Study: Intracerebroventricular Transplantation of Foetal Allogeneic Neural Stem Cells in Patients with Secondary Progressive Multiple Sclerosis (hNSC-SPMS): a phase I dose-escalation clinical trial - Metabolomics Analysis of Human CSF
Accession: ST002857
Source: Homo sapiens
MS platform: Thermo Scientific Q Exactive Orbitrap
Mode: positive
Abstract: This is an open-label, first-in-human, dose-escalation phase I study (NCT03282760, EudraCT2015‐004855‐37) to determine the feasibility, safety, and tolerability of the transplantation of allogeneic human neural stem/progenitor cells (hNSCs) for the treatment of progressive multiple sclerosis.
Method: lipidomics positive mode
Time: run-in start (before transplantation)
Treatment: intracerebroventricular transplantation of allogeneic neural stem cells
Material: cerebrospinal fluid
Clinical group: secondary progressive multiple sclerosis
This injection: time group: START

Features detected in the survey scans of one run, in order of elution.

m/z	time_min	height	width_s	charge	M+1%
546.4001	4.57	1.6e4	12	-	-
417.1308	4.57	1.6e4	12	-	-
216.1597	4.57	1.5e4	14	-	-
130.1592	4.59	1.4e5	102	-	-
574.3165	4.59	7.0e4	82	-	-
313.1436	4.59	3.3e4	126	-	-
218.0103	4.59	3.3e4	48	-	-
203.0932	4.59	3.2e4	47	-	-
493.2587	4.59	3.0e4	74	-	-
613.1643	4.59	2.2e4	9	-	-
496.4207	4.59	2.1e4	68	-	-
188.1282	4.59	2.1e4	23	-	-
205.0672	4.59	2.0e4	47	-	-
457.1995	4.59	2.0e4	25	-	-
498.2488	4.59	1.7e4	13	-	-
526.3166	4.61	2.3e5	89	1	36
418.2225	4.61	1.9e5	90	1	24
378.1995	4.61	9.1e4	85	-	-
480.3230	4.61	3.7e4	80	-	-
643.3463	4.61	3.2e4	78	-	-
161.0960	4.61	3.2e4	86	-	-
473.2898	4.61	3.0e4	72	-	-
468.3898	4.61	2.7e4	124	-	-
460.1281	4.61	2.6e4	47	-	-
387.1805	4.61	2.4e4	69	-	-
512.4161	4.61	2.2e4	72	-	-
710.9616	4.61	2.0e4	16	-	-
343.2955	4.61	1.8e4	60	-	-
479.1417	4.61	1.8e4	10	-	-
454.2361	4.61	1.7e4	12	-	-
210.1206	4.63	2.3e5	87	-	-
502.2356	4.63	3.7e4	83	-	-
170.1733	4.63	3.3e4	89	-	-
351.0016	4.63	2.3e4	26	-	-
520.1856	4.63	2.2e4	43	-	-
479.1856	4.63	1.7e4	13	-	-
493.4085	4.63	1.5e4	12	-	-
504.2081	4.66	4.1e4	55	-	-
212.0375	4.66	3.5e4	34	-	-
467.2434	4.66	3.0e4	74	-	-
342.3369	4.66	2.7e4	76	-	-
525.1892	4.66	2.4e4	68	-	-
288.0660	4.66	2.1e4	51	-	-
479.3200	4.68	2.1e5	90	-	-
416.2151	4.68	2.6e4	78	-	-
231.0684	4.68	1.8e4	16	-	-
419.2621	4.70	1.9e5	98	-	-
436.2337	4.70	1.7e5	81	1	25
486.2759	4.70	5.8e4	86	-	-
702.3997	4.70	3.6e4	85	-	-
156.1578	4.70	3.1e4	87	-	-
450.2490	4.70	3.1e4	72	-	-
452.3947	4.70	1.9e4	38	-	-
462.1611	4.72	9.3e4	47	1	37
435.1423	4.72	8.5e4	55	1	37
478.1387	4.72	5.9e4	42	-	-
678.3637	4.72	5.0e4	78	1	49
193.0066	4.72	4.4e4	33	-	-
430.2590	4.72	4.2e4	99	-	-
451.1196	4.72	3.5e4	42	-	-
266.1196	4.72	2.8e4	44	-	-
570.4577	4.72	2.5e4	74	-	-
170.1652	4.72	2.4e4	91	-	-
459.1866	4.74	1.3e5	47	1	37
475.1644	4.74	7.7e4	33	-	-
209.2013	4.74	5.5e4	147	-	-
473.2651	4.74	4.9e4	42	-	-
256.1844	4.74	4.5e4	38	-	-
230.2480	4.74	4.1e4	59	-	-
434.1132	4.74	2.6e4	46	-	-
517.2110	4.74	2.3e4	39	-	-
721.5067	4.74	2.1e4	7	-	-
493.1375	4.74	2.0e4	22	-	-
361.1024	4.76	3.0e5	5	-	-
218.1067	4.76	2.1e5	6	-	-
260.1536	4.76	1.8e5	6	-	-
177.0437	4.76	1.7e5	6	-	-
221.1235	4.76	1.5e5	43	1	13
237.1376	4.76	1.5e5	8	-	-
218.0701	4.76	1.4e5	42	-	-
159.0329	4.76	1.4e5	6	-	-
235.1220	4.76	1.3e5	6	-	-
175.0644	4.76	1.3e5	6	-	-
217.1115	4.76	1.1e5	5	-	-
146.1541	4.76	1.1e5	57	-	-
279.1846	4.76	9.9e4	7	-	-
342.0716	4.76	9.8e4	5	-	-
177.0800	4.76	9.7e4	6	-	-
301.0448	4.76	9.0e4	5	-	-
277.1689	4.76	9.0e4	7	-	-
249.2539	4.76	8.8e4	9	-	-
216.0911	4.76	7.9e4	6	-	-
247.1140	4.76	7.3e4	13	-	-
319.0555	4.76	7.2e4	5	-	-
380.0727	4.76	6.4e4	7	-	-
241.1228	4.76	6.1e4	5	-	-
199.0758	4.76	6.0e4	6	-	-
258.1382	4.76	5.8e4	5	-	-
235.2382	4.76	5.8e4	9	-	-
237.1012	4.76	5.6e4	12	-	-
201.1086	4.76	4.6e4	7	-	-
266.1449	4.76	3.9e4	35	-	-
217.0751	4.76	3.9e4	8	-	-
239.1261	4.76	3.7e4	7	-	-
282.1226	4.76	3.6e4	20	-	-
236.0727	4.76	3.6e4	8	-	-
222.0651	4.76	3.5e4	5	-	-
216.9815	4.76	3.3e4	9	-	-
277.1328	4.76	3.0e4	9	-	-
228.0830	4.76	3.0e4	8	-	-
236.0427	4.76	2.9e4	43	-	-
142.0349	4.76	2.8e4	42	-	-
178.0501	4.79	2.7e5	7	-	-
140.9859	4.79	2.4e5	6	-	-
181.0286	4.79	2.4e5	6	-	-
158.0113	4.79	2.4e5	7	-	-
161.0145	4.79	2.0e5	7	-	-
241.0862	4.79	1.7e5	6	-	-
263.1344	4.79	1.6e5	6	-	-
155.9956	4.79	1.6e5	7	-	-
225.1086	4.79	1.5e5	6	-	-
165.0512	4.79	1.4e5	6	-	-
216.0533	4.79	1.3e5	7	-	-
140.0020	4.79	1.2e5	6	-	-
185.0825	4.79	1.2e5	6	-	-
180.0455	4.79	1.2e5	7	-	-
160.0169	4.79	1.2e5	8	-	-
379.0753	4.79	1.1e5	5	-	-
158.9726	4.79	1.1e5	6	-	-
158.0491	4.79	1.1e5	6	-	-
360.0441	4.79	1.1e5	4	-	-
241.0362	4.79	1.1e5	4	-	-
161.0661	4.79	1.0e5	6	-	-
319.0176	4.79	9.8e4	5	-	-
160.0067	4.79	9.8e4	7	-	-
216.0281	4.79	9.8e4	7	-	-
238.0613	4.79	9.0e4	6	-	-
279.1119	4.79	8.9e4	6	-	-
361.0417	4.79	8.9e4	5	-	-
176.9833	4.79	8.8e4	6	-	-
261.1551	4.79	8.6e4	6	-	-
260.0810	4.79	8.3e4	6	-	-
179.0479	4.79	7.8e4	8	-	-
143.0552	4.79	7.4e4	6	-	-
326.0939	4.79	7.2e4	5	-	-
237.0636	4.79	7.1e4	7	-	-
201.0974	4.79	6.7e4	6	-	-
216.0169	4.79	6.5e4	7	-	-
143.9811	4.79	6.0e4	9	-	-
157.9911	4.79	6.0e4	7	-	-
496.3404	4.79	5.6e4	6	-	-
217.0119	4.79	5.4e4	36	-	-
172.9759	4.79	5.3e4	10	-	-
221.1600	4.79	4.8e4	5	-	-
241.0262	4.79	4.3e4	8	-	-
202.1291	4.79	3.8e4	7	-	-
222.0051	4.79	3.3e4	5	-	-
524.3719	4.79	3.0e4	5	-	-
284.3315	4.79	2.9e4	7	-	-
197.0223	4.81	2.8e5	7	-	-
182.0225	4.81	2.2e5	7	-	-
140.9958	4.81	1.9e5	7	-	-
157.9748	4.81	1.5e5	7	-	-
175.0014	4.81	1.5e5	5	-	-
175.9855	4.81	1.4e5	7	-	-
240.0280	4.81	7.5e4	7	-	-
142.9913	4.81	7.4e4	7	-	-
159.9702	4.81	6.9e4	7	-	-
176.9969	4.81	6.4e4	5	-	-
202.2280	4.81	6.2e4	5	-	-
204.9942	4.81	6.0e4	7	-	-
177.9809	4.81	5.9e4	5	-	-
239.9779	4.81	5.5e4	7	-	-
257.9331	4.81	5.1e4	5	-	-
261.1811	4.81	4.9e4	7	-	-
185.0077	4.81	4.5e4	5	-	-
242.0234	4.81	2.9e4	5	-	-
484.1547	4.81	2.2e4	12	-	-
247.1668	4.83	1.4e5	10	-	-
280.9544	4.83	6.3e4	8	-	-
146.1653	4.83	3.9e4	5	-	-
282.9498	4.83	2.8e4	5	-	-
362.9575	4.85	4.2e4	7	-	-
164.9206	4.87	6.8e4	9	-	-
